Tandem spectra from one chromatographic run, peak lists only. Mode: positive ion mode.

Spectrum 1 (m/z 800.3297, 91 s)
261.1227,93
280.0978,999
281.1014,71
283.1042,91
299.0703,146
317.0814,190
335.0916,190
345.0759,105
363.0860,104
410.1556,346
410.6570,147

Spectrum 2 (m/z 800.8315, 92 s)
261.1236,106
280.0968,999
281.1012,45
283.1051,114
299.0701,209
317.0818,284
318.0830,46
335.0917,260
336.0949,40
345.0760,141
363.0832,111
410.1559,410
410.6574,154

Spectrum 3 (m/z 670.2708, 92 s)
84.0779,80
168.0480,93
207.1728,61
213.1247,251
217.1297,64
233.1349,89
261.1214,180
271.0984,79
280.0989,999
281.0788,184
289.1085,98
299.0907,359
317.0847,279
335.0975,115
361.0500,66
408.2207,67
410.1524,261
414.7188,75
477.2041,223
478.1931,113
495.2143,141
532.2495,61

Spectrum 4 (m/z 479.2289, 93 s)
84.9597,83
110.0723,56
150.0555,50
151.0619,85
157.0973,121
214.0548,83
219.1094,53
229.1560,519
230.1601,107
235.1166,47
249.0915,234
253.0917,61
253.1333,78
271.0990,74
280.0988,138
281.0854,57
283.1064,999
284.1109,132
299.0933,232
317.1035,169
477.2288,46
477.2587,47

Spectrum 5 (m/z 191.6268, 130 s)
83.0633,53
86.0966,731
87.0985,69
110.0718,999
111.0745,80
132.1055,75
166.0576,72
178.1340,53

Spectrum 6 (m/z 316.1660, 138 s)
86.0959,57
104.0525,179
112.0868,117
120.0809,45
130.0498,43
141.1013,41
183.1243,124
183.1494,58
188.0945,246
195.0765,61
200.1504,185
202.0928,62
213.0873,111
227.1131,63
229.1551,440
230.1586,40
255.1119,65
272.1355,999
273.1373,126

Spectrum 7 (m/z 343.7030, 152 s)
86.0960,49
112.0864,126
120.0812,99
127.0867,99
142.0976,320
155.0819,77
156.0955,189
157.1080,56
169.1090,181
183.1494,59
185.1647,52
186.1353,126
197.1038,81
214.1303,336
216.1333,40
217.1349,61
229.1549,999
230.1577,123
311.1829,98

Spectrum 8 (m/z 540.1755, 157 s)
86.0753,566
115.0589,161
120.0368,246
173.0868,483
183.1039,235
198.0746,172
200.0910,307
201.0751,168
211.0929,216
215.0872,524
226.0638,617
229.0984,389
324.1002,187
326.1285,924
327.1268,165
330.1213,211
340.0791,570
425.1463,148
427.1505,999
428.1539,265
431.1412,245
453.1356,406

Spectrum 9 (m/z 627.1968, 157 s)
120.0511,74
127.0554,153
155.0438,266
217.0806,178
229.0989,490
230.1012,60
245.0684,87
286.1067,185
383.1356,999
384.1387,187
399.1042,52
530.1682,66
627.1967,825

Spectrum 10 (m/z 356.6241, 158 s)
84.0246,88
86.0744,432
110.0454,137
116.0418,115
120.0515,265
144.0690,127
152.0343,87
153.0661,245
155.0664,452
169.0613,118
180.0337,91
181.0500,143
198.0791,88
199.1324,394
212.1011,121
223.0664,145
227.1222,341
229.0995,999
230.1034,106
240.0819,184
263.0742,112
337.1191,113

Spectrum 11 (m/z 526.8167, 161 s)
120.0809,87
127.0870,304
155.0821,251
229.1557,999
230.1586,74
302.1510,106
376.2244,81

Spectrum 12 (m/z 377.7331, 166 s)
86.0961,114
116.0692,96
120.0798,363
121.0820,107
138.1270,111
141.1002,96
154.0849,81
166.0861,84
169.1323,126
176.1279,78
195.1495,143
197.1069,88
197.1285,175
211.1045,109
217.1336,111
229.1560,999
230.1571,87
237.1753,67
261.1578,63
282.1905,225
376.1818,92
376.2223,178

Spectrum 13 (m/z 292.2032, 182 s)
91.0599,52
109.0749,88
120.0800,118
133.0905,54
137.0712,348
138.0750,65
139.0736,85
144.1016,149
145.1031,67
151.1221,131
156.0396,91
165.1406,127
181.1332,70
181.1509,55
193.1339,135
194.1422,194
246.0963,52
259.7494,72
264.2095,261
265.1888,47
275.1969,77
292.2044,999

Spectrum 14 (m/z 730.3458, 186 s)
164.1060,47
180.1030,571
181.1363,45
182.1186,106
188.1076,70
209.1284,145
216.1022,74
229.1537,44
244.0973,195
287.1750,100
315.1712,474
316.1740,86
343.1660,999
344.1708,208
371.1622,215
372.1644,55
468.2108,365
469.2209,142
587.2907,76
615.2809,592
616.2852,204
730.3425,278

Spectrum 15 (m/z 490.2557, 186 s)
116.0676,95
120.0827,66
213.1253,160
215.1441,42
223.1389,48
229.1554,999
230.1574,106
245.1673,46
279.1367,47
487.2661,48

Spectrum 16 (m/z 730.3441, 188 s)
180.1021,491
181.1092,94
182.1174,114
188.1094,135
209.1279,199
213.1276,124
216.0971,99
217.1354,93
229.1552,144
244.0989,212
244.1298,104
315.1734,627
326.2030,95
343.1662,999
360.1914,100
371.1598,207
468.2150,321
469.2146,210
587.2870,100
615.2819,606
616.2857,226
730.3464,284

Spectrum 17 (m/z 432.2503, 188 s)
126.0929,48
127.0403,75
154.0904,83
167.1192,70
209.1658,76
237.1557,44
306.2179,999
307.2212,230
432.2505,173

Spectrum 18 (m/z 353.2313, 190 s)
87.0853,43
109.9496,38
124.0580,35
135.0764,55
179.1203,35
180.1192,40
183.1401,66
191.0863,58
197.0713,35
204.0388,39
209.1111,38
216.0881,35
245.1146,40
253.0845,42
254.0830,35
270.1533,39
295.2203,35
304.1522,59
332.1216,50
351.1759,58
351.2129,224
353.2305,999

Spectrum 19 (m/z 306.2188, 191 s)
97.0665,30
109.0774,39
136.0985,53
137.0705,686
138.0716,61
138.1226,37
146.0698,28
153.1427,120
165.1395,287
166.1416,46
181.1334,45
188.0693,40
189.0802,51
193.1345,38
194.1370,100
250.1652,67
255.1210,31
278.2222,283
279.2296,30
304.1833,32
306.2184,999

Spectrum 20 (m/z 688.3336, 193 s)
120.0077,78
146.0229,56
206.0827,151
224.0935,110
229.1548,190
244.1293,52
245.1186,67
249.1619,72
251.1040,243
252.1030,53
256.1319,59
263.1062,67
326.2080,999
327.2103,136
336.1924,153
360.1870,53
364.1865,146
444.2093,93
541.2613,262
542.2603,64
549.2681,105
688.3303,888

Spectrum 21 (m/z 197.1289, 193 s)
98.0596,146
99.0663,101
111.0431,62
141.1327,59
152.1121,57
154.0721,49
166.1027,64
169.1230,141
197.1307,999

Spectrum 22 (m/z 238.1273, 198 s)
97.0713,66
109.0749,49
121.1016,64
133.0746,56
138.0237,135
154.0583,54
162.1239,87
172.1140,79
180.0845,64
181.1351,46
190.0727,161
190.1279,43
194.0990,41
196.2088,61
206.1038,89
219.0737,31
220.1150,56
235.0682,64
238.1255,999

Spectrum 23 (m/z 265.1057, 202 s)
97.0951,37
120.0836,44
140.0655,36
151.1064,51
153.0744,35
154.0501,65
155.0586,40
173.0763,36
183.0354,35
186.0565,55
193.0795,55
199.1148,36
206.1971,40
210.1117,173
220.1625,35
223.1743,41
224.0779,35
224.1257,33
236.1547,41
241.9300,32
247.1839,32
265.1056,999

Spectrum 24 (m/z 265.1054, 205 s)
107.0468,59
109.0517,71
115.9407,74
120.0827,168
132.0777,59
136.1113,154
149.0564,86
154.0522,118
166.0587,59
166.0824,59
192.1052,83
193.0818,59
195.0018,115
195.0499,77
201.1232,71
210.1098,313
218.1497,92
220.1632,71
224.1266,62
228.9836,68
237.0983,86
265.1060,999

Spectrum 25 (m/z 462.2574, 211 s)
133.1035,57
138.0484,57
142.0638,57
173.1272,59
184.0283,62
189.0591,75
193.0273,80
216.0386,59
246.1338,100
261.8735,68
271.1064,66
296.1911,64
314.1181,82
325.0185,68
365.2085,73
378.1789,71
403.1359,64
413.1497,64
424.1253,59
425.3264,62
446.1737,62
462.2598,999

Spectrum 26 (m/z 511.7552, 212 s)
81.0693,46
85.0293,47
107.0862,70
109.0990,41
119.0891,58
124.9893,57
147.1153,51
149.1348,50
152.9864,47
219.0169,148
261.0301,56
279.0678,44
280.0663,110
335.0296,63
481.0889,114
491.2426,114
491.7451,111
492.2457,66
500.2466,999
500.7492,413
501.2503,129
511.7516,53

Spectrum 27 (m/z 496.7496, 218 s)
143.0077,58
170.9982,68
175.1591,61
184.0879,58
185.0168,79
203.1025,58
217.1988,68
231.0316,65
249.0304,58
257.2236,112
265.0604,93
383.0505,75
393.6866,73
412.2125,70
412.7089,73
451.0758,201
476.2359,353
476.7289,87
477.2456,75
485.2412,999
485.7413,742
486.2440,385

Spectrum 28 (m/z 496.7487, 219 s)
145.1047,141
147.1184,109
185.0334,125
211.1445,109
229.1573,117
231.0211,338
234.0115,149
247.0844,133
264.0106,137
275.0135,105
295.0264,129
305.0172,113
405.3572,109
405.7120,117
412.7523,117
446.2478,113
450.0769,145
476.2428,359
476.7317,210
485.2425,999
485.7443,362
486.2317,246

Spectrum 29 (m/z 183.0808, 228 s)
86.9751,41
97.0970,46
105.0349,999
106.0383,98
124.9294,53
125.9696,41
127.1259,53
140.9548,41
141.0638,41
141.9570,50
146.0601,48
152.9866,46
155.1341,43
157.1352,41
159.9709,194
168.0887,41
169.0485,65
179.0163,58
183.0839,831

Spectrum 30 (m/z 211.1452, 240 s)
84.0786,59
86.1018,114
97.0668,41
98.0602,35
99.0645,33
114.0896,74
115.9537,43
138.1060,43
138.1294,147
154.0711,37
154.0958,49
155.0808,43
155.1567,96
167.1469,59
183.1565,51
185.1685,39
194.9049,51
200.0156,27
211.1467,999

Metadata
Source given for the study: Homo sapiens
Acquired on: maXis
Run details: material: culture supernatant; extract: SPE, 100% methanol elution; medium: tryptic soy broth; strain: Parabacteroides merdae CL09T00C40; method: C18 reverse phase, positive ESI, maXis Impact HD; setting: anaerobic
Data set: HMP cultures full set
